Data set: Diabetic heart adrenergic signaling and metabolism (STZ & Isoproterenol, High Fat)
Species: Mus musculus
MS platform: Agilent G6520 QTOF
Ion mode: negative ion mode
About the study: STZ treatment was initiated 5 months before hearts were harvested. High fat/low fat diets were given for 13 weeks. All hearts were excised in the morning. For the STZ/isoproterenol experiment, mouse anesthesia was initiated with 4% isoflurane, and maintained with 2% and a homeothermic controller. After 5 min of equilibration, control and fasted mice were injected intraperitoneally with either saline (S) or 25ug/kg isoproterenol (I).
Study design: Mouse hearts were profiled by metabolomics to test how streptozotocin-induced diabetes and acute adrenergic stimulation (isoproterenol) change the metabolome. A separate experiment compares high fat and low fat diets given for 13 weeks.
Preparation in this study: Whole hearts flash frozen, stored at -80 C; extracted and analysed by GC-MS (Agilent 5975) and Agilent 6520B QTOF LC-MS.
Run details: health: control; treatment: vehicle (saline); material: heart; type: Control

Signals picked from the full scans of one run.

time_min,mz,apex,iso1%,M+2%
2.39,1100.611,3.1e3,-,-
2.39,331.254,2.2e3,-,-
2.39,129.017,1.5e3,-,-
2.39,746.488,1.2e3,-,-
2.40,1048.540,4.5e3,-,-
2.40,461.252,4.3e3,41,-
2.40,788.516,3.9e3,50,-
2.40,542.307,3.9e3,37,65
2.40,460.240,3.4e3,-,-
2.40,1062.551,3.2e3,-,-
2.40,612.309,3.1e3,-,-
2.40,253.206,2.4e3,-,-
2.40,135.039,2.2e3,-,-
2.40,1024.542,2.1e3,-,-
2.40,393.230,1.9e3,-,-
2.40,1014.553,1.8e3,84,-
2.40,271.090,1.7e3,-,-
2.40,329.234,1.5e3,-,-
2.40,485.247,1.5e3,-,-
2.40,579.531,1.4e3,-,-
2.40,708.330,1.4e3,-,-
2.40,846.545,1.4e3,-,-
2.40,289.049,1.3e3,-,-
2.40,620.575,1.2e3,-,-
2.40,446.180,1.2e3,-,-
2.40,642.322,1.2e3,-,-
2.40,472.195,1.1e3,-,-
2.40,775.530,1.0e3,-,-
2.40,527.278,9.9e2,-,-
2.42,518.303,4.2e3,-,-
2.42,576.308,4.0e3,-,-
2.42,550.295,4.0e3,52,-
2.42,1101.659,3.9e3,64,-
2.42,1002.553,3.3e3,58,-
2.42,1000.537,3.2e3,64,-
2.42,952.537,2.8e3,59,-
2.42,564.330,2.8e3,-,-
2.42,457.009,2.1e3,-,-
2.42,942.553,2.1e3,-,-
2.42,1016.566,1.9e3,-,-
